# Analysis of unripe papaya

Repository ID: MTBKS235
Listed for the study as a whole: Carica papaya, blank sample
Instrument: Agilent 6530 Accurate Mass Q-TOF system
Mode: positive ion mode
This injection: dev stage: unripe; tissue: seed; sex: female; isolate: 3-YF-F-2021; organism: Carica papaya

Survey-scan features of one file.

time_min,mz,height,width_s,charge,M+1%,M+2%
28.79,237.111,1.5e3,6,-,-,-
28.80,163.037,1.8e3,4,-,-,-
28.80,454.289,2.1e3,4,-,-,-
28.81,172.097,1.2e3,5,-,-,-
28.83,143.000,1.4e3,29,-,-,-
28.85,353.267,1.9e3,6,-,-,-
28.88,353.265,1.9e3,6,1,38,-
28.89,532.344,2.2e3,5,1,34,-
28.89,537.300,1.4e3,5,-,-,-
28.90,172.096,1.4e3,3,-,-,-
28.91,171.147,1.7e3,45,-,-,-
28.91,497.339,2.3e3,6,-,-,-
28.92,107.071,1.2e3,1,-,-,-
28.93,172.102,1.2e3,3,-,-,-
28.95,199.170,2.4e3,2,-,-,-
28.95,189.111,1.5e3,6,-,-,-
28.95,353.271,1.2e3,2,-,-,-
28.95,270.169,1.1e3,6,-,-,-
28.95,171.103,3.0e3,2,-,-,-
28.96,171.099,3.5e3,5,-,-,-
28.96,129.054,2.7e3,6,-,-,-
28.96,117.091,1.2e3,30,-,-,-
28.97,111.043,1.9e3,5,-,-,-
28.97,232.160,2.0e3,3,-,-,-
28.98,195.106,1.4e3,5,-,-,-
28.98,225.092,1.5e3,4,-,-,-
28.99,171.146,1.9e3,19,-,-,-
29.00,172.099,1.1e3,6,-,-,-
29.04,223.986,1.4e3,30,-,-,-
29.04,261.108,3.2e3,36,-,-,-
29.04,59.052,1.3e3,8,-,-,-
29.06,302.231,1.3e3,7,-,-,-
29.07,111.009,1.7e3,53,-,-,-
29.09,107.069,1.2e3,13,-,-,-
29.10,302.235,1.2e3,2,-,-,-
29.11,125.985,2.2e3,33,-,-,-
29.14,306.307,1.2e3,2,-,-,-
29.15,302.229,1.3e3,6,-,-,-
29.17,111.116,1.4e3,17,-,-,-
29.17,240.130,1.3e3,20,-,-,-
29.18,112.006,1.7e3,20,-,-,-
29.22,281.051,1.3e3,2,-,-,-
29.22,237.182,1.6e3,8,-,-,-
29.23,315.090,2.2e3,5,-,-,-
29.23,172.097,1.2e3,13,-,-,-
29.23,143.000,1.6e3,17,-,-,-
29.24,224.062,1.3e3,6,-,-,-
29.24,332.117,2.8e3,5,1,29,-
29.24,281.049,1.8e3,3,-,-,-
29.24,224.059,1.5e3,3,-,-,-
29.25,559.388,1.8e3,7,-,-,-
29.26,522.353,3.1e3,5,1,32,-
29.27,302.230,1.2e3,10,-,-,-
29.27,171.147,1.8e3,11,-,-,-
29.27,414.224,1.7e3,6,-,-,-
29.27,59.052,1.2e3,13,-,-,-
29.29,228.196,1.4e3,3,-,-,-
29.29,559.890,1.2e3,5,-,-,-
29.32,270.167,1.2e3,6,-,-,-
29.35,537.375,3.3e3,5,2,61,-
29.37,270.170,1.2e3,4,-,-,-
29.39,228.193,1.6e3,27,-,-,-
29.39,112.006,1.2e3,11,-,-,-
29.40,168.049,2.0e3,31,-,-,-
29.41,515.863,3.0e3,4,-,-,-
29.43,516.366,1.3e3,6,-,-,-
29.44,271.317,1.1e3,4,-,-,-
29.46,515.870,2.8e3,3,-,-,-
29.46,200.200,2.4e3,6,-,-,-
29.46,172.097,1.3e3,3,-,-,-
29.47,84.959,1.9e3,25,-,-,-
29.47,111.116,1.2e3,10,-,-,-
29.48,199.170,1.2e3,2,-,-,-
29.51,480.303,1.1e3,2,-,-,-
29.52,141.958,2.0e3,9,-,-,-
29.53,280.261,1.2e3,3,-,-,-
29.53,480.309,1.5e3,4,-,-,-
29.53,435.249,1.5e3,7,-,-,-
29.54,270.174,1.1e3,2,-,-,-
29.56,253.180,2.1e3,5,-,-,-
29.58,59.052,1.3e3,31,-,-,-
29.59,117.091,1.4e3,12,-,-,-
29.59,172.100,1.3e3,3,-,-,-
29.60,172.095,1.2e3,9,-,-,-
29.62,270.168,1.2e3,14,-,-,-
29.62,493.849,1.7e3,4,-,-,-
29.63,472.339,2.2e3,6,2,31,-
29.64,270.310,1.2e3,1,-,-,-
29.65,228.192,1.7e3,6,-,-,-
29.65,168.048,1.8e3,4,-,-,-
29.66,320.240,1.2e3,6,1,35,-
29.67,130.049,1.2e3,19,-,-,-
29.68,172.099,1.1e3,2,-,-,-
29.69,440.810,1.4e3,6,-,-,-
29.69,199.167,1.8e3,17,-,-,-
29.70,236.220,1.7e3,2,-,-,-
29.71,199.169,1.4e3,2,-,-,-
29.71,172.095,1.2e3,4,-,-,-
29.72,450.326,2.5e3,8,-,-,-
29.72,228.194,1.7e3,7,-,-,-
